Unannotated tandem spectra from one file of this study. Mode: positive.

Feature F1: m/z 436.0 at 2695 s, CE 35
MINOR (below 8%) at m/z 272.1 / 300.2 / 348.1 / 349.7 / 353.0 / 361.9 / 362.8 / 364.6 / 366.6 / 371.5 / 375.9 / 377.1 / 378.3 / 379.4 / 391.0 / 391.9 / 394.0 / 395.0 / 409.7 / 410.8 / 412.7 / 417.2 / 420.8 / 428.5 / 429.4 / 433.6 / 435.8.
INTERMEDIATE (8-33%) at m/z 199.0 / 331.9 / 363.6 / 393.0 / 418.2 / 425.7 / 427.4.
DOMINANT (above 33% of base peak) at m/z 345.9 / 426.7.

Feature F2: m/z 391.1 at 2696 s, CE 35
INTERMEDIATE (8-33%) at m/z 227.2 / 242.2 / 262.0 / 270.2 / 302.9 / 303.9 / 316.8 / 318.0 / 318.9 / 319.8 / 320.8 / 321.9 / 322.9 / 332.4 / 333.8 / 335.0 / 335.9 / 346.0 / 363.0 / 364.0 / 364.9 / 365.7 / 367.7 / 372.9 / 376.0 / 376.8 / 379.9 / 380.9 / 385.8.
DOMINANT (above 33% of base peak) at m/z 333.2 / 347.1 / 347.8 / 379.0 / 382.3 / 382.9 / 390.9.

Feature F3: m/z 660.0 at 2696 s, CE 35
MINOR (below 8%) at m/z 240.2 / 258.3 / 274.3 / 280.1 / 297.2 / 325.3 / 345.2 / 359.1 / 371.2 / 410.3 / 422.2 / 460.5 / 518.4 / 538.2 / 576.5 / 614.4 / 640.4 / 651.7.
INTERMEDIATE (8-33%) at m/z 353.1 / 440.3 / 531.0 / 537.1 / 575.4 / 615.5 / 641.4 / 642.1 / 650.0.
DOMINANT (above 33% of base peak) at m/z 517.5 / 650.7.

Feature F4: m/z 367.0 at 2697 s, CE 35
INTERMEDIATE (8-33%) at m/z 213.1 / 214.2 / 240.7 / 257.4 / 258.9 / 279.0 / 290.9 / 293.2 / 295.0 / 296.5 / 297.8 / 302.5 / 305.2 / 307.1 / 308.1 / 310.8 / 323.9 / 324.9 / 325.9 / 339.1 / 342.8 / 344.0 / 348.4 / 350.5 / 352.1 / 355.6 / 356.8 / 357.9 / 360.7 / 361.5 / 363.6.
DOMINANT (above 33% of base peak) at m/z 239.8 / 322.8 / 340.7 / 349.2 / 366.8.

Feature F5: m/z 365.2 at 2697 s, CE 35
MINOR (below 8%) at m/z 186.1 / 214.1 / 289.4.
INTERMEDIATE (8-33%) at m/z 281.2.
DOMINANT (above 33% of base peak) at m/z 185.1 / 213.1 / 288.2.

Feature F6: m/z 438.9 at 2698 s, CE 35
INTERMEDIATE (8-33%) at m/z 274.3 / 335.0 / 364.9 / 366.1 / 367.9 / 368.8 / 376.3 / 377.1 / 380.7 / 381.9 / 384.6 / 394.0 / 410.9 / 411.7 / 426.0 / 427.7 / 428.6 / 431.4.
DOMINANT (above 33% of base peak) at m/z 349.0 / 366.8 / 378.2 / 394.8 / 395.8 / 412.7 / 413.8 / 418.6 / 420.3 / 421.3 / 422.4 / 424.1 / 426.9 / 429.5 / 430.4 / 432.5 / 433.5 / 438.6.

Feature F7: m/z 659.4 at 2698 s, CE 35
MINOR (below 8%) at m/z 240.1 / 258.1 / 274.1 / 325.2 / 345.3 / 410.3 / 422.3 / 440.3 / 460.5 / 514.2 / 521.6 / 538.3 / 590.3 / 594.6 / 614.4 / 615.4 / 643.7 / 648.0.
INTERMEDIATE (8-33%) at m/z 353.1 / 517.3 / 530.6 / 537.1 / 575.4 / 640.5 / 641.7.
DOMINANT (above 33% of base peak) at m/z 649.3 / 650.2.

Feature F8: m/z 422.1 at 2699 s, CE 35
MINOR (below 8%) at m/z 335.3 / 335.9 / 348.0 / 350.8 / 356.8 / 357.6 / 361.7 / 364.8 / 379.8 / 380.8 / 386.3 / 393.7 / 394.9 / 395.8 / 396.8 / 397.8 / 398.9 / 401.3 / 403.2 / 405.1 / 407.2 / 410.7 / 416.6 / 419.6.
INTERMEDIATE (8-33%) at m/z 317.9 / 332.9 / 348.8 / 349.7 / 362.7 / 376.9 / 378.0 / 404.1 / 412.1 / 413.3 / 422.0.
DOMINANT (above 33% of base peak) at m/z 331.8.

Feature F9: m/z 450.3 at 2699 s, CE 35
INTERMEDIATE (8-33%) at m/z 323.1 / 345.2 / 359.9 / 361.8 / 375.9 / 376.9 / 379.7 / 380.7 / 384.9 / 385.8 / 387.1 / 390.0 / 393.6 / 397.0 / 405.2 / 409.0 / 421.7 / 422.9 / 426.6 / 433.4 / 434.5 / 443.2 / 444.2.
DOMINANT (above 33% of base peak) at m/z 362.8 / 377.9 / 406.0 / 407.1 / 423.7 / 424.7 / 432.2 / 435.2 / 438.3 / 439.5 / 440.9 / 442.0 / 449.9.

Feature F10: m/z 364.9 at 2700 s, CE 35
MINOR (below 8%) at m/z 214.2.
INTERMEDIATE (8-33%) at m/z 281.2.
DOMINANT (above 33% of base peak) at m/z 185.0 / 213.0 / 288.2.

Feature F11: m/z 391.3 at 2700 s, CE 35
INTERMEDIATE (8-33%) at m/z 227.0 / 242.3 / 270.5 / 300.8 / 303.8 / 305.1 / 318.3 / 319.2 / 320.0 / 320.8 / 322.8 / 329.6 / 330.5 / 333.9 / 335.9 / 346.1 / 348.8 / 355.8 / 357.7 / 362.7 / 363.8 / 364.8 / 366.0 / 367.9 / 373.2 / 377.0 / 378.1 / 379.2 / 383.7 / 385.6 / 387.6.
DOMINANT (above 33% of base peak) at m/z 333.0 / 346.9 / 347.9 / 382.1 / 382.9.

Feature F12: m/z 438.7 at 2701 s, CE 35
MINOR (below 8%) at m/z 275.2 / 346.4 / 374.1 / 384.6 / 436.0.
INTERMEDIATE (8-33%) at m/z 230.8 / 288.0 / 344.6 / 345.3 / 347.8 / 348.8 / 356.1 / 362.8 / 366.4 / 367.0 / 368.8 / 370.1 / 379.9 / 394.1 / 394.9 / 395.6 / 412.8 / 419.3 / 420.1 / 421.2 / 424.4 / 428.3 / 430.3 / 432.7 / 438.8.
DOMINANT (above 33% of base peak) at m/z 274.3 / 418.5 / 422.6 / 426.4 / 427.3 / 429.2.

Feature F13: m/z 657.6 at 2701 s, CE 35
MINOR (below 8%) at m/z 440.3 / 460.4 / 513.8 / 528.8 / 538.8 / 540.1 / 541.7 / 546.8 / 549.3 / 564.7 / 566.4 / 578.4 / 583.5 / 586.9 / 590.4 / 597.0 / 603.2 / 612.1 / 613.3 / 616.2 / 631.7 / 640.3 / 643.8 / 649.5 / 654.1.
INTERMEDIATE (8-33%) at m/z 575.4 / 584.3 / 595.7 / 599.6 / 614.2 / 642.7 / 645.4 / 648.8 / 655.3.
DOMINANT (above 33% of base peak) at m/z 639.4 / 648.1.

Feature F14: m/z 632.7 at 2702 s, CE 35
MINOR (below 8%) at m/z 241.0 / 422.0 / 442.4 / 560.3 / 572.3 / 612.8.
INTERMEDIATE (8-33%) at m/z 240.2 / 274.4 / 325.2 / 345.3 / 346.3 / 347.3 / 354.2 / 440.6 / 441.4 / 460.3 / 461.2 / 462.4 / 494.3 / 517.6 / 538.1 / 555.2 / 556.3 / 557.2 / 558.4 / 559.4 / 577.5 / 588.6 / 615.3 / 617.6 / 623.3.
DOMINANT (above 33% of base peak) at m/z 353.1 / 503.2 / 575.4 / 576.5 / 614.1.

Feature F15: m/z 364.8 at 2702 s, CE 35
MINOR (below 8%) at m/z 258.7.
INTERMEDIATE (8-33%) at m/z 281.2.
DOMINANT (above 33% of base peak) at m/z 185.0 / 213.1 / 288.2.

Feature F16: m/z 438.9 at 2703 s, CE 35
INTERMEDIATE (8-33%) at m/z 230.8 / 288.0 / 334.9 / 356.1 / 365.9 / 368.7 / 378.8 / 381.8 / 384.0 / 394.9 / 397.4 / 398.2 / 410.6 / 412.1 / 413.0 / 413.9 / 416.0 / 418.0 / 421.2 / 422.4 / 423.5 / 424.3 / 430.4 / 432.1 / 432.8.
DOMINANT (above 33% of base peak) at m/z 274.2 / 345.2 / 348.9 / 366.8 / 396.0 / 418.9 / 426.8 / 427.6 / 428.5 / 429.4 / 438.8.

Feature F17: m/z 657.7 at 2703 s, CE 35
MINOR (below 8%) at m/z 240.1 / 274.1 / 288.2 / 440.5 / 460.5 / 506.8 / 528.7 / 567.2 / 568.2 / 570.9 / 572.9 / 576.6 / 584.3 / 589.3 / 590.4 / 592.4 / 593.1 / 594.5 / 595.5 / 597.5 / 598.4 / 600.2 / 613.4 / 614.4 / 632.6 / 641.7 / 643.6 / 644.4 / 649.1 / 649.8 / 652.5.
INTERMEDIATE (8-33%) at m/z 575.5 / 642.6 / 645.9.
DOMINANT (above 33% of base peak) at m/z 639.4 / 648.2.

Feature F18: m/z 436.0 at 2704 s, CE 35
MINOR (below 8%) at m/z 199.0 / 272.2 / 300.4 / 349.5 / 361.8 / 364.8 / 366.8 / 377.0 / 379.1 / 393.9 / 396.9 / 407.6 / 409.8 / 412.7 / 417.2 / 419.2 / 420.5 / 421.2 / 422.1 / 423.0 / 423.7 / 425.6 / 428.6.
INTERMEDIATE (8-33%) at m/z 331.9 / 362.9 / 363.6 / 391.2 / 392.0 / 392.9 / 410.8 / 418.1 / 427.4 / 429.5 / 435.9.
DOMINANT (above 33% of base peak) at m/z 346.0 / 426.8.

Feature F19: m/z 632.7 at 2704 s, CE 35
INTERMEDIATE (8-33%) at m/z 240.0 / 258.0 / 274.5 / 275.3 / 325.3 / 345.2 / 346.3 / 347.3 / 354.1 / 423.2 / 440.2 / 441.3 / 442.2 / 460.3 / 461.4 / 462.4 / 463.4 / 503.2 / 504.0 / 517.4 / 538.0 / 539.3 / 555.5 / 556.3 / 557.2 / 558.2 / 559.2 / 560.2 / 615.5 / 620.5 / 623.6.
DOMINANT (above 33% of base peak) at m/z 353.1 / 575.5 / 576.5 / 577.5 / 614.5.

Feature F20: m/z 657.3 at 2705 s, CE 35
INTERMEDIATE (8-33%) at m/z 353.2 / 440.3 / 494.3 / 509.6 / 514.2 / 529.1 / 531.7 / 542.8 / 547.2 / 549.7 / 566.8 / 568.9 / 572.3 / 573.1 / 581.3 / 582.7 / 583.6 / 585.2 / 585.9 / 586.7 / 598.1 / 612.8 / 613.7 / 615.2 / 617.0 / 629.4 / 630.4 / 640.0 / 654.2.
DOMINANT (above 33% of base peak) at m/z 550.6 / 589.5 / 639.2 / 641.5 / 645.4 / 647.6 / 648.5.

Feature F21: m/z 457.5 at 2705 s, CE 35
MINOR (below 8%) at m/z 316.6 / 341.3 / 343.3 / 382.4 / 383.8 / 399.7 / 417.5.
INTERMEDIATE (8-33%) at m/z 175.0 / 242.1 / 329.2 / 346.3 / 368.1 / 372.4 / 385.6 / 396.1 / 397.2 / 412.6 / 413.4 / 414.5 / 416.8 / 419.0 / 436.9 / 438.3 / 441.9 / 446.1 / 449.4 / 450.8 / 457.5.
DOMINANT (above 33% of base peak) at m/z 274.2 / 345.2 / 439.5 / 441.0 / 442.8 / 445.2 / 447.3 / 448.5.

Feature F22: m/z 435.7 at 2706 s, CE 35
MINOR (below 8%) at m/z 287.1 / 309.1 / 320.9 / 365.9 / 370.0 / 373.3 / 375.2 / 375.9 / 415.8 / 423.1 / 427.3.
INTERMEDIATE (8-33%) at m/z 331.8 / 347.7 / 363.1 / 363.9 / 365.0 / 376.9 / 379.2 / 390.9 / 393.0 / 394.0 / 394.8 / 407.6 / 408.4 / 409.7 / 417.0 / 418.3 / 422.1 / 424.1 / 425.3 / 429.2 / 430.1 / 435.9.
DOMINANT (above 33% of base peak) at m/z 345.8 / 391.9 / 426.7.

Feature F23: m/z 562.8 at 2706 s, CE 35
INTERMEDIATE (8-33%) at m/z 451.1 / 455.4 / 491.1 / 492.8 / 494.5 / 501.4 / 503.0 / 504.8 / 507.3 / 510.7 / 517.9 / 519.8 / 521.9 / 522.7 / 524.3 / 536.0 / 543.6 / 544.6 / 545.7 / 548.6 / 551.9 / 554.7 / 555.5 / 556.5 / 558.1 / 563.2.
DOMINANT (above 33% of base peak) at m/z 498.7 / 518.8 / 520.9 / 542.6 / 547.8 / 549.6 / 550.4 / 553.0 / 553.7 / 562.5.

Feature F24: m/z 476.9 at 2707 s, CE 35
INTERMEDIATE (8-33%) at m/z 328.9 / 389.2 / 393.3 / 404.7 / 406.1 / 407.1 / 413.0 / 413.8 / 415.6 / 416.4 / 419.1 / 420.9 / 422.8 / 436.7 / 437.6 / 450.0 / 450.8 / 451.8 / 457.3 / 460.5 / 470.9 / 472.1.
DOMINANT (above 33% of base peak) at m/z 363.5 / 432.6 / 433.6 / 434.4 / 458.4 / 459.3 / 461.6 / 462.6 / 464.3 / 465.2 / 466.4 / 467.3 / 468.0 / 476.5.

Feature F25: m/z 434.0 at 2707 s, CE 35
MINOR (below 8%) at m/z 297.2 / 344.0 / 346.2 / 354.0 / 361.3 / 361.9 / 362.8 / 364.9 / 373.0 / 379.1 / 379.8 / 388.9 / 392.0 / 393.8 / 395.0 / 407.1 / 408.8 / 415.0 / 418.3 / 419.6 / 423.8 / 425.5 / 431.6 / 433.8.
INTERMEDIATE (8-33%) at m/z 345.3 / 363.8 / 375.3 / 389.9 / 390.9 / 407.7 / 416.0 / 420.5 / 421.6 / 422.2 / 424.8.
DOMINANT (above 33% of base peak) at m/z 427.8.

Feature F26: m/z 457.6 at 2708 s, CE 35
MINOR (below 8%) at m/z 258.2 / 275.3 / 329.4 / 346.3 / 371.4 / 372.9 / 378.9 / 385.3 / 388.1 / 391.6 / 395.3 / 397.1 / 401.4 / 419.0 / 431.8 / 444.8 / 449.3 / 452.1.
INTERMEDIATE (8-33%) at m/z 175.0 / 274.2 / 345.2 / 412.6 / 413.9 / 415.9 / 417.0 / 437.4 / 438.8 / 439.5 / 441.1 / 443.3 / 448.0 / 448.6 / 451.1.
DOMINANT (above 33% of base peak) at m/z 442.5 / 445.4 / 447.2.

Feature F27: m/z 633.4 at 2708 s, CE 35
INTERMEDIATE (8-33%) at m/z 345.3 / 346.4 / 353.1 / 354.2 / 355.1 / 441.3 / 460.4 / 461.3 / 462.5 / 542.7 / 557.1 / 559.3 / 561.3 / 570.2 / 573.2 / 574.8 / 575.5 / 589.7 / 592.4 / 613.8 / 614.8 / 617.7 / 619.8 / 621.2 / 625.0.
DOMINANT (above 33% of base peak) at m/z 504.1 / 517.5 / 518.3 / 558.4 / 568.4 / 576.5 / 577.4 / 615.6 / 616.4 / 618.6 / 624.1.

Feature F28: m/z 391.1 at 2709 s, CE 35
INTERMEDIATE (8-33%) at m/z 300.8 / 318.1 / 318.9 / 319.9 / 320.8 / 322.1 / 322.7 / 332.2 / 334.5 / 337.9 / 347.2 / 348.8 / 350.1 / 350.9 / 351.8 / 362.7 / 363.6 / 365.7 / 366.8 / 367.9 / 372.2 / 374.2 / 375.4 / 376.9 / 379.9 / 380.9 / 383.4.
DOMINANT (above 33% of base peak) at m/z 346.5 / 347.9 / 364.7 / 373.1 / 381.7 / 382.5 / 384.8 / 385.9 / 390.8.

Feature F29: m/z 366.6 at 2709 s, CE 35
INTERMEDIATE (8-33%) at m/z 240.8 / 277.0 / 277.9 / 278.9 / 281.8 / 288.4 / 291.8 / 293.9 / 296.7 / 300.8 / 309.6 / 310.8 / 311.8 / 324.0 / 325.0 / 330.9 / 353.8 / 362.9 / 363.7.
DOMINANT (above 33% of base peak) at m/z 239.9 / 295.1 / 303.0 / 322.0 / 322.9 / 338.3 / 339.1 / 340.1 / 340.9 / 343.0 / 348.0 / 348.9 / 356.7 / 357.4 / 358.1 / 360.8 / 366.9.

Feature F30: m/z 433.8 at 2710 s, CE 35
MINOR (below 8%) at m/z 297.4 / 345.2 / 346.1 / 361.5 / 362.7 / 363.7 / 375.9 / 389.8 / 390.9 / 407.5 / 415.7 / 416.4 / 417.4 / 420.1 / 421.0 / 423.9 / 424.9 / 434.0.
INTERMEDIATE (8-33%) at m/z 375.2 / 422.4.
DOMINANT (above 33% of base peak) at m/z 421.8 / 427.7.
